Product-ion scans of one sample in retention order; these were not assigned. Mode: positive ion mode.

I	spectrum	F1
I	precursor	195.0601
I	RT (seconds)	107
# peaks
    <p m="195.061" h="10000"/>
    <p m="133.094" h="1188"/>
    <p m="180.037" h="817"/>
    <p m="158.056" h="743"/>
    <p m="152.979" h="718"/>
    <p m="105.032" h="643"/>
    <p m="162.044" h="544"/>
    <p m="190.963" h="544"/>
    <p m="179.024" h="520"/>
    <p m="135.097" h="495"/>
    <p m="84.953" h="446"/>
    <p m="134.937" h="396"/>

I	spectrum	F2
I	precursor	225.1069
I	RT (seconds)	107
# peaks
    <p m="225.109" h="10000"/>
    <p m="192.054" h="2081"/>
    <p m="207.098" h="1030"/>
    <p m="148.072" h="622"/>
    <p m="139.076" h="601"/>
    <p m="164.033" h="601"/>
    <p m="216.051" h="601"/>
    <p m="190.055" h="558"/>
    <p m="203.045" h="515"/>
    <p m="209.042" h="451"/>
    <p m="218.944" h="408"/>
    <p m="183.070" h="365"/>
    <p m="182.972" h="343"/>

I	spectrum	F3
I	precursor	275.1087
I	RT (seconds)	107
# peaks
    <p m="275.108" h="10000"/>
    <p m="153.025" h="615"/>
    <p m="218.058" h="577"/>
    <p m="173.090" h="559"/>
    <p m="247.102" h="522"/>
    <p m="268.149" h="522"/>
    <p m="241.090" h="503"/>
    <p m="159.105" h="484"/>
    <p m="210.048" h="447"/>
    <p m="217.099" h="428"/>
    <p m="241.134" h="410"/>
    <p m="242.088" h="410"/>
    <p m="247.048" h="410"/>
    <p m="258.143" h="410"/>

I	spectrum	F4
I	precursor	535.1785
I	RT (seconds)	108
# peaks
    <p m="535.177" h="10000"/>
    <p m="337.107" h="7017"/>
    <p m="365.136" h="3350"/>
    <p m="338.106" h="1481"/>
    <p m="225.108" h="1407"/>
    <p m="462.097" h="1116"/>
    <p m="366.132" h="995"/>
    <p m="375.142" h="922"/>
    <p m="428.849" h="922"/>
    <p m="376.122" h="753"/>
    <p m="173.080" h="679"/>
    <p m="504.569" h="679"/>
    <p m="137.094" h="631"/>
    <p m="139.033" h="607"/>

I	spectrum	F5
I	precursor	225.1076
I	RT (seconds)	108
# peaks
    <p m="225.107" h="10000"/>
    <p m="179.037" h="1327"/>
    <p m="207.100" h="1173"/>
    <p m="181.053" h="895"/>
    <p m="190.967" h="864"/>
    <p m="208.045" h="864"/>
    <p m="178.085" h="833"/>
    <p m="167.105" h="741"/>
    <p m="182.988" h="710"/>
    <p m="207.055" h="710"/>
    <p m="85.058" h="679"/>
    <p m="165.082" h="617"/>
    <p m="206.075" h="587"/>
    <p m="141.949" h="525"/>

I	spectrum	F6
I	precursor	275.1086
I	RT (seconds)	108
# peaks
    <p m="275.107" h="10000"/>
    <p m="259.110" h="759"/>
    <p m="217.105" h="722"/>
    <p m="252.023" h="611"/>
    <p m="225.056" h="555"/>
    <p m="137.057" h="537"/>
    <p m="229.061" h="537"/>
    <p m="231.927" h="537"/>
    <p m="215.093" h="500"/>
    <p m="161.057" h="444"/>
    <p m="204.059" h="426"/>
    <p m="213.086" h="407"/>
    <p m="134.094" h="370"/>
    <p m="203.051" h="370"/>

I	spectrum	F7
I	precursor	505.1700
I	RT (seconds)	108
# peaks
    <p m="505.169" h="10000"/>
    <p m="337.104" h="7822"/>
    <p m="305.103" h="1015"/>
    <p m="173.094" h="817"/>
    <p m="435.095" h="792"/>
    <p m="360.114" h="767"/>
    <p m="421.206" h="767"/>
    <p m="221.081" h="743"/>
    <p m="403.067" h="718"/>
    <p m="223.063" h="693"/>
    <p m="326.213" h="693"/>
    <p m="303.091" h="668"/>
    <p m="354.107" h="643"/>
    <p m="402.147" h="643"/>

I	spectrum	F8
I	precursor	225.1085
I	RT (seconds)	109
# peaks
    <p m="225.107" h="10000"/>
    <p m="192.057" h="939"/>
    <p m="204.063" h="892"/>
    <p m="110.066" h="845"/>
    <p m="170.978" h="798"/>
    <p m="191.003" h="751"/>
    <p m="163.024" h="681"/>
    <p m="154.078" h="657"/>
    <p m="184.965" h="540"/>
    <p m="201.087" h="540"/>
    <p m="124.035" h="469"/>
    <p m="167.109" h="469"/>
    <p m="115.071" h="446"/>
    <p m="155.088" h="446"/>

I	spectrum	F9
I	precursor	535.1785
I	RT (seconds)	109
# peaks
    <p m="535.182" h="10000"/>
    <p m="337.104" h="6279"/>
    <p m="365.142" h="1339"/>
    <p m="225.108" h="919"/>
    <p m="487.553" h="888"/>
    <p m="338.113" h="732"/>
    <p m="398.697" h="638"/>
    <p m="223.093" h="608"/>
    <p m="533.190" h="608"/>
    <p m="518.045" h="576"/>
    <p m="323.095" h="545"/>
    <p m="424.066" h="545"/>
    <p m="276.099" h="514"/>
    <p m="265.129" h="483"/>

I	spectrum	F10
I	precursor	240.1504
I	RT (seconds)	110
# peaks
    <p m="133.081" h="10000"/>
    <p m="89.054" h="6222"/>
    <p m="195.158" h="3139"/>
    <p m="195.118" h="1472"/>
    <p m="177.107" h="1333"/>
    <p m="137.112" h="1278"/>
    <p m="225.123" h="1111"/>
    <p m="196.141" h="1083"/>
    <p m="163.072" h="1000"/>
    <p m="81.033" h="917"/>
    <p m="181.070" h="917"/>
    <p m="136.104" h="889"/>
    <p m="179.072" h="861"/>
    <p m="181.047" h="834"/>

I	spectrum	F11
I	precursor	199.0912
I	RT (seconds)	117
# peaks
    <p m="199.094" h="10000"/>
    <p m="181.088" h="4006"/>
    <p m="183.096" h="2546"/>
    <p m="83.041" h="994"/>
    <p m="111.074" h="994"/>
    <p m="139.025" h="963"/>
    <p m="99.036" h="839"/>
    <p m="141.088" h="807"/>
    <p m="149.053" h="776"/>
    <p m="176.032" h="714"/>
    <p m="128.949" h="683"/>
    <p m="163.078" h="683"/>
    <p m="93.066" h="652"/>
    <p m="135.070" h="652"/>

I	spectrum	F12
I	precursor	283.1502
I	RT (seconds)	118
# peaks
    <p m="283.150" h="10000"/>
    <p m="223.056" h="1471"/>
    <p m="197.014" h="1201"/>
    <p m="223.090" h="991"/>
    <p m="135.110" h="961"/>
    <p m="155.068" h="871"/>
    <p m="251.084" h="871"/>
    <p m="264.127" h="871"/>
    <p m="281.121" h="871"/>
    <p m="143.141" h="841"/>
    <p m="268.021" h="811"/>
    <p m="204.108" h="781"/>
    <p m="265.230" h="781"/>
    <p m="213.021" h="721"/>

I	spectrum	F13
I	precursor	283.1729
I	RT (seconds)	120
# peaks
    <p m="89.054" h="10000"/>
    <p m="133.082" h="9578"/>
    <p m="283.170" h="9508"/>
    <p m="177.109" h="3935"/>
    <p m="265.140" h="1422"/>
    <p m="137.057" h="1320"/>
    <p m="90.055" h="1161"/>
    <p m="266.141" h="900"/>
    <p m="281.129" h="871"/>
    <p m="221.141" h="856"/>
    <p m="223.092" h="813"/>
    <p m="178.112" h="741"/>
    <p m="151.090" h="697"/>
    <p m="152.051" h="653"/>

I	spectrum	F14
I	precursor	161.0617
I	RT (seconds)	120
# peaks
    <p m="161.061" h="10000"/>
    <p m="148.054" h="1257"/>
    <p m="139.046" h="730"/>
    <p m="143.067" h="624"/>
    <p m="126.040" h="598"/>
    <p m="138.044" h="580"/>
    <p m="129.033" h="563"/>
    <p m="150.050" h="334"/>
    <p m="116.027" h="325"/>
    <p m="97.066" h="281"/>
    <p m="97.095" h="281"/>
    <p m="139.029" h="255"/>
    <p m="116.982" h="237"/>
    <p m="147.044" h="229"/>

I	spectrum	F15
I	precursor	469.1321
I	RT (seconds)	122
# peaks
    <p m="469.129" h="10000"/>
    <p m="407.144" h="1271"/>
    <p m="299.148" h="412"/>
    <p m="408.128" h="327"/>
    <p m="329.091" h="291"/>
    <p m="183.058" h="277"/>
    <p m="213.110" h="270"/>
    <p m="263.086" h="241"/>
    <p m="269.138" h="227"/>
    <p m="141.051" h="220"/>
    <p m="261.112" h="220"/>
    <p m="128.102" h="213"/>
    <p m="209.081" h="213"/>
    <p m="268.050" h="206"/>

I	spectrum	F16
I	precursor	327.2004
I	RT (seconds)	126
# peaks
    <p m="133.081" h="10000"/>
    <p m="89.054" h="8374"/>
    <p m="327.201" h="6865"/>
    <p m="177.108" h="2891"/>
    <p m="325.159" h="1849"/>
    <p m="239.147" h="1498"/>
    <p m="221.139" h="1371"/>
    <p m="134.083" h="1357"/>
    <p m="107.043" h="1245"/>
    <p m="283.170" h="1006"/>
    <p m="149.094" h="591"/>
    <p m="178.117" h="577"/>
    <p m="325.194" h="570"/>
    <p m="87.038" h="513"/>

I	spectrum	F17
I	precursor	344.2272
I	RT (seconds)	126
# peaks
    <p m="327.200" h="10000"/>
    <p m="133.082" h="4597"/>
    <p m="89.053" h="2935"/>
    <p m="163.073" h="2524"/>
    <p m="185.079" h="2290"/>
    <p m="177.110" h="2091"/>
    <p m="328.205" h="1589"/>
    <p m="221.137" h="530"/>
    <p m="134.077" h="513"/>
    <p m="283.170" h="450"/>
    <p m="344.227" h="388"/>
    <p m="105.028" h="365"/>
    <p m="153.051" h="331"/>
    <p m="181.050" h="331"/>

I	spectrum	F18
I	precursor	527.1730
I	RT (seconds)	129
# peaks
    <p m="527.173" h="10000"/>
    <p m="337.101" h="1036"/>
    <p m="297.130" h="731"/>
    <p m="251.116" h="629"/>
    <p m="215.133" h="535"/>
    <p m="281.149" h="391"/>
    <p m="295.152" h="382"/>
    <p m="338.130" h="340"/>
    <p m="309.121" h="331"/>
    <p m="351.141" h="331"/>
    <p m="216.108" h="314"/>
    <p m="197.926" h="306"/>
    <p m="283.157" h="297"/>
    <p m="243.136" h="289"/>

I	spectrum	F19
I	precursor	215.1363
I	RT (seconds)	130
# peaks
    <p m="215.134" h="10000"/>
    <p m="155.101" h="2898"/>
    <p m="199.097" h="1787"/>
    <p m="154.117" h="1039"/>
    <p m="168.079" h="845"/>
    <p m="134.036" h="773"/>
    <p m="201.105" h="749"/>
    <p m="123.042" h="724"/>
    <p m="157.115" h="701"/>
    <p m="173.140" h="676"/>
    <p m="198.155" h="676"/>
    <p m="186.047" h="628"/>
    <p m="93.073" h="531"/>
    <p m="154.075" h="531"/>

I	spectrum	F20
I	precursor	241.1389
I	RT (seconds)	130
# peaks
    <p m="241.140" h="10000"/>
    <p m="126.051" h="3080"/>
    <p m="223.138" h="1473"/>
    <p m="164.080" h="1339"/>
    <p m="163.076" h="1160"/>
    <p m="143.104" h="1004"/>
    <p m="195.099" h="959"/>
    <p m="197.128" h="937"/>
    <p m="223.095" h="937"/>
    <p m="167.106" h="915"/>
    <p m="194.054" h="848"/>
    <p m="99.038" h="826"/>
    <p m="113.054" h="781"/>
    <p m="123.073" h="781"/>

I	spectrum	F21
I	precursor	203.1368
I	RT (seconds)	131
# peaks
    <p m="203.137" h="10000"/>
    <p m="142.119" h="1685"/>
    <p m="87.047" h="601"/>
    <p m="184.073" h="562"/>
    <p m="128.102" h="493"/>
    <p m="107.080" h="345"/>
    <p m="156.077" h="305"/>
    <p m="155.098" h="276"/>
    <p m="180.051" h="276"/>
    <p m="185.131" h="276"/>
    <p m="159.101" h="256"/>
    <p m="183.078" h="246"/>
    <p m="95.081" h="227"/>
    <p m="136.093" h="227"/>

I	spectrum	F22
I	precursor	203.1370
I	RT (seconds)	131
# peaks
    <p m="203.136" h="10000"/>
    <p m="89.030" h="1724"/>
    <p m="87.049" h="1223"/>
    <p m="184.074" h="1042"/>
    <p m="114.120" h="742"/>
    <p m="181.060" h="641"/>
    <p m="161.062" h="561"/>
    <p m="169.099" h="541"/>
    <p m="112.105" h="521"/>
    <p m="147.042" h="501"/>
    <p m="125.098" h="481"/>
    <p m="145.010" h="481"/>
    <p m="168.099" h="481"/>
    <p m="99.080" h="461"/>

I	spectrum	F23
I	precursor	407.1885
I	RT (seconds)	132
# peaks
    <p m="407.189" h="10000"/>
    <p m="249.112" h="1801"/>
    <p m="235.098" h="282"/>
    <p m="135.043" h="238"/>
    <p m="250.115" h="229"/>
    <p m="223.094" h="216"/>
    <p m="136.077" h="207"/>
    <p m="203.072" h="194"/>
    <p m="349.195" h="194"/>
    <p m="195.097" h="172"/>
    <p m="283.019" h="172"/>
    <p m="261.087" h="167"/>
    <p m="353.154" h="167"/>
    <p m="405.209" h="167"/>

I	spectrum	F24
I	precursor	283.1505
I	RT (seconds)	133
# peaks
    <p m="283.151" h="10000"/>
    <p m="265.140" h="1284"/>
    <p m="281.138" h="267"/>
    <p m="167.104" h="184"/>
    <p m="266.140" h="160"/>
    <p m="281.103" h="158"/>
    <p m="261.068" h="147"/>
    <p m="265.077" h="123"/>
    <p m="99.042" h="101"/>
    <p m="209.071" h="101"/>
    <p m="255.054" h="96"/>
    <p m="195.032" h="93"/>
    <p m="121.108" h="88"/>
    <p m="229.124" h="88"/>

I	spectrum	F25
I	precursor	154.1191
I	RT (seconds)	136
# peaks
    <p m="154.119" h="10000"/>
    <p m="125.053" h="1356"/>
    <p m="109.059" h="989"/>
    <p m="117.069" h="989"/>
    <p m="125.097" h="876"/>
    <p m="135.038" h="876"/>
    <p m="137.093" h="876"/>
    <p m="91.046" h="763"/>
    <p m="109.040" h="706"/>
    <p m="131.031" h="706"/>
    <p m="97.987" h="649"/>
    <p m="124.993" h="649"/>
    <p m="111.077" h="621"/>
    <p m="94.032" h="593"/>

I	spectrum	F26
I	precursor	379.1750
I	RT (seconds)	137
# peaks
    <p m="163.072" h="10000"/>
    <p m="193.084" h="7124"/>
    <p m="377.177" h="6621"/>
    <p m="207.100" h="5317"/>
    <p m="167.067" h="4600"/>
    <p m="189.089" h="4465"/>
    <p m="181.084" h="2759"/>
    <p m="161.059" h="1840"/>
    <p m="194.087" h="1371"/>
    <p m="361.164" h="1154"/>
    <p m="164.076" h="936"/>
    <p m="263.097" h="936"/>
    <p m="293.098" h="936"/>
    <p m="181.047" h="870"/>

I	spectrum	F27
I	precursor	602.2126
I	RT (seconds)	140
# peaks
    <p m="249.111" h="10000"/>
    <p m="602.213" h="5063"/>
    <p m="267.120" h="4312"/>
    <p m="250.113" h="1498"/>
    <p m="521.185" h="760"/>
    <p m="251.123" h="638"/>
    <p m="405.191" h="593"/>
    <p m="268.126" h="526"/>
    <p m="590.191" h="513"/>
    <p m="423.208" h="455"/>
    <p m="522.193" h="446"/>
    <p m="521.690" h="426"/>
    <p m="233.113" h="384"/>
    <p m="477.138" h="351"/>

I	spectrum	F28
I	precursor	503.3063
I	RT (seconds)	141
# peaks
    <p m="133.081" h="10000"/>
    <p m="89.053" h="7437"/>
    <p m="177.107" h="6235"/>
    <p m="503.310" h="5977"/>
    <p m="267.153" h="2556"/>
    <p m="221.135" h="2373"/>
    <p m="131.066" h="1373"/>
    <p m="265.144" h="1201"/>
    <p m="178.114" h="961"/>
    <p m="134.086" h="912"/>
    <p m="261.104" h="701"/>
    <p m="501.199" h="673"/>
    <p m="175.089" h="615"/>
    <p m="277.076" h="586"/>

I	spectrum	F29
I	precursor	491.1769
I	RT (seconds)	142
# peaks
    <p m="185.078" h="10000"/>
    <p m="145.047" h="4207"/>
    <p m="163.055" h="3027"/>
    <p m="127.034" h="2306"/>
    <p m="251.087" h="1957"/>
    <p m="307.104" h="1355"/>
    <p m="227.092" h="1289"/>
    <p m="277.101" h="1191"/>
    <p m="293.099" h="1191"/>
    <p m="247.080" h="1136"/>
    <p m="265.146" h="1125"/>
    <p m="267.154" h="1115"/>
    <p m="312.102" h="1093"/>
    <p m="289.094" h="994"/>

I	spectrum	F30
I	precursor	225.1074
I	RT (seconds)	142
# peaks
    <p m="225.107" h="10000"/>
    <p m="209.154" h="2469"/>
    <p m="207.136" h="1641"/>
    <p m="99.038" h="1295"/>
    <p m="189.124" h="1036"/>
    <p m="125.094" h="881"/>
    <p m="173.131" h="829"/>
    <p m="191.142" h="743"/>
    <p m="209.110" h="725"/>
    <p m="136.928" h="674"/>
    <p m="123.115" h="639"/>
    <p m="137.058" h="622"/>
    <p m="161.129" h="622"/>
    <p m="95.048" h="570"/>

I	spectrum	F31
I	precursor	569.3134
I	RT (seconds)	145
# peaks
    <p m="569.313" h="10000"/>
    <p m="285.020" h="3162"/>
    <p m="249.109" h="1541"/>
    <p m="287.016" h="1231"/>
    <p m="156.009" h="1066"/>
    <p m="283.147" h="392"/>
    <p m="267.123" h="386"/>
    <p m="323.145" h="369"/>
    <p m="251.122" h="218"/>
    <p m="187.075" h="216"/>
    <p m="286.023" h="216"/>
    <p m="183.063" h="204"/>
    <p m="567.300" h="184"/>
    <p m="337.103" h="174"/>

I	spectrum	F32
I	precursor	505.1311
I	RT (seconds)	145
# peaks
    <p m="505.132" h="10000"/>
    <p m="267.155" h="1013"/>
    <p m="337.101" h="978"/>
    <p m="265.109" h="901"/>
    <p m="285.021" h="721"/>
    <p m="383.133" h="670"/>
    <p m="281.129" h="661"/>
    <p m="261.103" h="627"/>
    <p m="503.207" h="592"/>
    <p m="177.169" h="584"/>
    <p m="277.099" h="515"/>
    <p m="265.136" h="498"/>
    <p m="253.086" h="429"/>
    <p m="251.121" h="403"/>

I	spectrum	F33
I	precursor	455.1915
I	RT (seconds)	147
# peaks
    <p m="127.033" h="10000"/>
    <p m="145.047" h="5708"/>
    <p m="103.035" h="5063"/>
    <p m="271.082" h="3057"/>
    <p m="455.195" h="2808"/>
    <p m="187.056" h="2625"/>
    <p m="453.214" h="2500"/>
    <p m="233.114" h="2314"/>
    <p m="227.094" h="2284"/>
    <p m="107.044" h="2068"/>
    <p m="149.093" h="2068"/>
    <p m="453.251" h="1975"/>
    <p m="453.172" h="1945"/>
    <p m="436.146" h="1666"/>

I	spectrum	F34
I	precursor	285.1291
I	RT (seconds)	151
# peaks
    <p m="285.129" h="10000"/>
    <p m="156.007" h="1003"/>
    <p m="283.149" h="610"/>
    <p m="267.123" h="490"/>
    <p m="223.124" h="224"/>
    <p m="231.185" h="211"/>
    <p m="251.034" h="211"/>
    <p m="129.050" h="199"/>
    <p m="161.129" h="199"/>
    <p m="172.098" h="199"/>
    <p m="163.109" h="193"/>
    <p m="210.060" h="193"/>
    <p m="108.041" h="175"/>
    <p m="201.127" h="175"/>

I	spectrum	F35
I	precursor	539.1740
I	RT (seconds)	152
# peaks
    <p m="539.176" h="10000"/>
    <p m="267.155" h="5356"/>
    <p m="329.084" h="1934"/>
    <p m="293.135" h="1478"/>
    <p m="268.160" h="1233"/>
    <p m="477.165" h="929"/>
    <p m="432.701" h="507"/>
    <p m="297.128" h="490"/>
    <p m="281.083" h="482"/>
    <p m="299.083" h="482"/>
    <p m="207.095" h="464"/>
    <p m="213.169" h="456"/>
    <p m="283.113" h="456"/>
    <p m="337.110" h="439"/>

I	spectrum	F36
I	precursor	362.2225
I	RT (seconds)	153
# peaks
    <p m="133.081" h="10000"/>
    <p m="89.054" h="6509"/>
    <p m="124.079" h="6079"/>
    <p m="163.071" h="4863"/>
    <p m="146.090" h="4587"/>
    <p m="221.133" h="3999"/>
    <p m="102.060" h="3882"/>
    <p m="105.028" h="2079"/>
    <p m="164.072" h="2079"/>
    <p m="168.108" h="2040"/>
    <p m="177.109" h="2040"/>
    <p m="219.122" h="2040"/>
    <p m="137.055" h="1921"/>
    <p m="241.110" h="1726"/>

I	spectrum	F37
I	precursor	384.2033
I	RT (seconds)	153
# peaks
    <p m="384.203" h="10000"/>
    <p m="382.191" h="812"/>
    <p m="133.081" h="662"/>
    <p m="223.123" h="573"/>
    <p m="267.117" h="566"/>
    <p m="365.194" h="539"/>
    <p m="365.163" h="485"/>
    <p m="381.692" h="485"/>
    <p m="382.159" h="464"/>
    <p m="369.219" h="341"/>
    <p m="105.060" h="334"/>
    <p m="149.059" h="280"/>
    <p m="89.052" h="273"/>
    <p m="166.087" h="273"/>

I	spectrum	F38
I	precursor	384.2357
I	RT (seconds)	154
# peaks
    <p m="133.082" h="10000"/>
    <p m="89.054" h="9307"/>
    <p m="177.109" h="4702"/>
    <p m="124.076" h="3174"/>
    <p m="199.123" h="2341"/>
    <p m="102.062" h="2302"/>
    <p m="382.196" h="1439"/>
    <p m="221.137" h="1273"/>
    <p m="146.088" h="999"/>
    <p m="80.049" h="950"/>
    <p m="155.100" h="901"/>
    <p m="168.103" h="872"/>
    <p m="382.232" h="793"/>
    <p m="243.146" h="735"/>

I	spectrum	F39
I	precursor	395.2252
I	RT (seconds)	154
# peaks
    <p m="133.082" h="10000"/>
    <p m="166.086" h="7471"/>
    <p m="89.054" h="6030"/>
    <p m="144.073" h="5073"/>
    <p m="177.110" h="5015"/>
    <p m="393.190" h="3867"/>
    <p m="188.100" h="3323"/>
    <p m="210.114" h="3059"/>
    <p m="221.140" h="1750"/>
    <p m="393.223" h="1206"/>
    <p m="232.137" h="1103"/>
    <p m="87.037" h="1059"/>
    <p m="391.194" h="941"/>
    <p m="215.100" h="927"/>

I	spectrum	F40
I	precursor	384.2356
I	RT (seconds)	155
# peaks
    <p m="89.055" h="10000"/>
    <p m="133.081" h="8096"/>
    <p m="177.109" h="3757"/>
    <p m="124.074" h="3459"/>
    <p m="102.062" h="3196"/>
    <p m="155.095" h="2450"/>
    <p m="382.183" h="2417"/>
    <p m="221.139" h="1854"/>
    <p m="365.193" h="1755"/>
    <p m="80.046" h="1655"/>
    <p m="146.090" h="1375"/>
    <p m="384.240" h="1324"/>
    <p m="199.121" h="1292"/>
    <p m="211.093" h="1076"/>

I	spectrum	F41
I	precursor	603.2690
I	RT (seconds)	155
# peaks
    <p m="415.163" h="10000"/>
    <p m="416.169" h="1881"/>
    <p m="263.081" h="1105"/>
    <p m="245.068" h="1075"/>
    <p m="227.058" h="499"/>
    <p m="417.168" h="470"/>
    <p m="433.175" h="362"/>

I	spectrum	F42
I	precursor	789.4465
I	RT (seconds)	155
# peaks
    <p m="789.443" h="10000"/>
    <p m="429.151" h="350"/>
    <p m="605.190" h="258"/>
    <p m="787.275" h="208"/>
    <p m="381.183" h="191"/>
    <p m="141.095" h="184"/>
    <p m="787.433" h="171"/>
    <p m="601.253" h="156"/>
    <p m="597.206" h="151"/>
    <p m="234.143" h="146"/>
    <p m="407.166" h="131"/>
    <p m="325.096" h="129"/>
    <p m="421.187" h="126"/>
    <p m="606.205" h="124"/>

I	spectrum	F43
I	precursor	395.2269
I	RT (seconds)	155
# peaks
    <p m="211.091" h="10000"/>
    <p m="393.188" h="5984"/>
    <p m="133.083" h="3085"/>
    <p m="144.073" h="2123"/>
    <p m="166.085" h="2006"/>
    <p m="89.052" h="1658"/>
    <p m="177.113" h="1095"/>
    <p m="377.194" h="978"/>
    <p m="207.100" h="878"/>
    <p m="375.178" h="812"/>
    <p m="153.017" h="729"/>
    <p m="145.095" h="696"/>
    <p m="153.089" h="696"/>
    <p m="254.143" h="696"/>

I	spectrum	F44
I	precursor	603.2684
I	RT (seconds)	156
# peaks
    <p m="415.164" h="10000"/>
    <p m="416.167" h="2241"/>
    <p m="245.070" h="1379"/>
    <p m="263.078" h="1167"/>
    <p m="227.059" h="635"/>
    <p m="417.170" h="395"/>
    <p m="433.176" h="284"/>

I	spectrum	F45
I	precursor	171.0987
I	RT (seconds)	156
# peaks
    <p m="125.091" h="10000"/>
    <p m="97.095" h="8901"/>
    <p m="83.079" h="4539"/>
    <p m="107.080" h="1648"/>
    <p m="81.063" h="1108"/>
    <p m="171.103" h="858"/>
    <p m="79.049" h="684"/>
    <p m="135.080" h="674"/>
    <p m="153.084" h="588"/>
    <p m="129.999" h="424"/>
    <p m="83.042" h="395"/>
    <p m="109.091" h="347"/>
    <p m="95.083" h="337"/>
    <p m="126.085" h="337"/>

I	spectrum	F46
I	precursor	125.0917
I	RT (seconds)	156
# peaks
    <p m="125.091" h="10000"/>
    <p m="107.080" h="1920"/>
    <p m="81.063" h="1433"/>
    <p m="83.082" h="1158"/>
    <p m="83.058" h="732"/>
    <p m="83.042" h="610"/>

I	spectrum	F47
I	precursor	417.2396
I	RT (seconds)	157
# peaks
    <p m="89.054" h="10000"/>
    <p m="133.082" h="9805"/>
    <p m="166.086" h="8931"/>
    <p m="177.109" h="8564"/>
    <p m="188.101" h="4160"/>
    <p m="144.074" h="3748"/>
    <p m="415.167" h="3748"/>
    <p m="245.066" h="2722"/>
    <p m="263.079" h="2026"/>
    <p m="415.135" h="1547"/>
    <p m="155.094" h="1482"/>
    <p m="165.118" h="1198"/>
    <p m="242.107" h="1089"/>
    <p m="210.116" h="1002"/>

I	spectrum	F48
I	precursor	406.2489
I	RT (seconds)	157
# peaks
    <p m="89.054" h="10000"/>
    <p m="177.111" h="7300"/>
    <p m="133.081" h="7144"/>
    <p m="155.098" h="4424"/>
    <p m="102.061" h="3921"/>
    <p m="124.077" h="3616"/>
    <p m="146.090" h="3594"/>
    <p m="80.049" h="2615"/>
    <p m="199.123" h="2354"/>
    <p m="164.102" h="1765"/>
    <p m="111.071" h="1547"/>
    <p m="87.038" h="1503"/>
    <p m="221.137" h="1351"/>
    <p m="134.086" h="1307"/>

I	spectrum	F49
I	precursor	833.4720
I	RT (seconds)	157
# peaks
    <p m="833.471" h="10000"/>
    <p m="831.237" h="2079"/>
    <p m="151.036" h="804"/>
    <p m="325.090" h="421"/>
    <p m="487.209" h="399"/>
    <p m="131.080" h="360"/>
    <p m="181.050" h="338"/>
    <p m="418.252" h="294"/>
    <p m="396.165" h="283"/>
    <p m="435.285" h="283"/>
    <p m="829.508" h="283"/>
    <p m="831.452" h="283"/>
    <p m="585.330" h="260"/>
    <p m="215.144" h="255"/>

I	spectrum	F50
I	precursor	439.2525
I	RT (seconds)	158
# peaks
    <p m="133.081" h="10000"/>
    <p m="89.053" h="8228"/>
    <p m="144.073" h="7036"/>
    <p m="166.085" h="6802"/>
    <p m="188.101" h="5601"/>
    <p m="210.115" h="3953"/>
    <p m="177.109" h="3940"/>
    <p m="221.138" h="3171"/>
    <p m="437.213" h="3049"/>
    <p m="232.124" h="2566"/>
    <p m="437.246" h="2032"/>
    <p m="254.140" h="1338"/>
    <p m="437.179" h="1326"/>
    <p m="265.138" h="1215"/>

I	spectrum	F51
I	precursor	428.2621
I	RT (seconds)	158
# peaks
    <p m="133.082" h="10000"/>
    <p m="89.053" h="9731"/>
    <p m="177.109" h="6211"/>
    <p m="102.063" h="3296"/>
    <p m="124.079" h="2983"/>
    <p m="155.095" h="2949"/>
    <p m="146.092" h="2715"/>
    <p m="80.047" h="1921"/>
    <p m="199.126" h="1743"/>
    <p m="221.138" h="1687"/>
    <p m="168.104" h="1118"/>
    <p m="87.037" h="1050"/>
    <p m="134.088" h="1039"/>
    <p m="107.064" h="872"/>

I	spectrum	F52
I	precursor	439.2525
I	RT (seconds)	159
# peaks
    <p m="133.084" h="10000"/>
    <p m="166.087" h="9375"/>
    <p m="89.052" h="8296"/>
    <p m="437.222" h="6362"/>
    <p m="144.073" h="4524"/>
    <p m="221.135" h="4426"/>
    <p m="188.098" h="3442"/>
    <p m="210.118" h="3147"/>
    <p m="175.092" h="2197"/>
    <p m="233.136" h="2032"/>
    <p m="254.142" h="2032"/>
    <p m="437.178" h="1935"/>
    <p m="185.079" h="1869"/>
    <p m="265.164" h="1738"/>

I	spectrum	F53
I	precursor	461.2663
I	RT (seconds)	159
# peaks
    <p m="133.081" h="10000"/>
    <p m="89.054" h="9204"/>
    <p m="166.087" h="6240"/>
    <p m="210.114" h="5283"/>
    <p m="177.109" h="4946"/>
    <p m="188.099" h="4609"/>
    <p m="144.073" h="3936"/>
    <p m="221.139" h="3101"/>
    <p m="232.125" h="2546"/>
    <p m="155.096" h="2332"/>
    <p m="199.123" h="1658"/>
    <p m="276.153" h="1415"/>
    <p m="254.146" h="1226"/>
    <p m="87.039" h="1159"/>

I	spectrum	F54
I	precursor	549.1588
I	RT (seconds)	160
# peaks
    <p m="549.157" h="10000"/>
    <p m="337.106" h="2505"/>
    <p m="546.799" h="710"/>
    <p m="546.288" h="668"/>
    <p m="265.142" h="552"/>
    <p m="547.279" h="514"/>
    <p m="307.146" h="482"/>
    <p m="307.114" h="435"/>
    <p m="283.149" h="346"/>
    <p m="308.150" h="327"/>
    <p m="525.811" h="327"/>
    <p m="526.306" h="323"/>
    <p m="338.105" h="313"/>
    <p m="546.656" h="313"/>

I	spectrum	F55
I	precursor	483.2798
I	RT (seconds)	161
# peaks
    <p m="89.053" h="10000"/>
    <p m="188.101" h="9204"/>
    <p m="133.082" h="8877"/>
    <p m="166.086" h="6475"/>
    <p m="144.073" h="4727"/>
    <p m="177.109" h="4707"/>
    <p m="210.114" h="4348"/>
    <p m="481.244" h="3062"/>
    <p m="232.129" h="2222"/>
    <p m="254.141" h="1947"/>
    <p m="243.148" h="1455"/>
    <p m="199.128" h="1437"/>
    <p m="221.136" h="1371"/>
    <p m="178.111" h="1285"/>

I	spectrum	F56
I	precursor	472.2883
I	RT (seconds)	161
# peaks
    <p m="133.082" h="10000"/>
    <p m="177.109" h="6968"/>
    <p m="89.053" h="6851"/>
    <p m="155.097" h="3818"/>
    <p m="124.077" h="2886"/>
    <p m="102.062" h="2101"/>
    <p m="199.123" h="1653"/>
    <p m="470.249" h="1589"/>
    <p m="469.278" h="1571"/>
    <p m="469.246" h="1461"/>
    <p m="87.037" h="1324"/>
    <p m="146.091" h="1151"/>
    <p m="111.068" h="1014"/>
    <p m="80.047" h="1005"/>

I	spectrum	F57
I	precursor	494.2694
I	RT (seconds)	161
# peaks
    <p m="494.269" h="10000"/>
    <p m="151.035" h="2681"/>
    <p m="491.260" h="1248"/>
    <p m="185.076" h="761"/>
    <p m="313.091" h="588"/>
    <p m="295.078" h="494"/>
    <p m="169.046" h="489"/>
    <p m="491.766" h="443"/>
    <p m="166.085" h="379"/>
    <p m="283.151" h="313"/>
    <p m="89.054" h="295"/>
    <p m="483.284" h="288"/>
    <p m="133.081" h="275"/>
    <p m="492.259" h="260"/>

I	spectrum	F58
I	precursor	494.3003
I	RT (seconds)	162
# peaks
    <p m="133.081" h="10000"/>
    <p m="89.054" h="8998"/>
    <p m="177.110" h="8222"/>
    <p m="151.035" h="4046"/>
    <p m="155.096" h="3737"/>
    <p m="221.135" h="3461"/>
    <p m="199.124" h="2821"/>
    <p m="491.257" h="1759"/>
    <p m="124.076" h="1745"/>
    <p m="491.757" h="1653"/>
    <p m="146.087" h="1639"/>
    <p m="102.062" h="1464"/>
    <p m="185.078" h="1231"/>
    <p m="243.153" h="1175"/>

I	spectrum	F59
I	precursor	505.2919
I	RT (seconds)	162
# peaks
    <p m="133.082" h="10000"/>
    <p m="89.054" h="7266"/>
    <p m="177.110" h="5996"/>
    <p m="210.113" h="5312"/>
    <p m="188.099" h="5249"/>
    <p m="166.088" h="5112"/>
    <p m="144.073" h="4407"/>
    <p m="232.128" h="2915"/>
    <p m="221.139" h="2791"/>
    <p m="254.143" h="2197"/>
    <p m="199.125" h="1300"/>
    <p m="265.150" h="1188"/>
    <p m="502.256" h="1166"/>
    <p m="90.058" h="1132"/>

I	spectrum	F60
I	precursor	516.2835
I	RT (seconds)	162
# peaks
    <p m="516.283" h="10000"/>
    <p m="513.274" h="917"/>
    <p m="513.775" h="617"/>
    <p m="133.080" h="395"/>
    <p m="89.054" h="337"/>
    <p m="232.128" h="335"/>
    <p m="307.152" h="335"/>
    <p m="505.286" h="316"/>
    <p m="514.277" h="300"/>
    <p m="144.073" h="224"/>
    <p m="166.089" h="211"/>
    <p m="210.112" h="190"/>
    <p m="254.143" h="189"/>
    <p m="505.798" h="187"/>

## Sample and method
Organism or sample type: Homo sapiens
Acquired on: maXis
This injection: material: skin; clinical group: healthy
Data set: DrugMetabolism
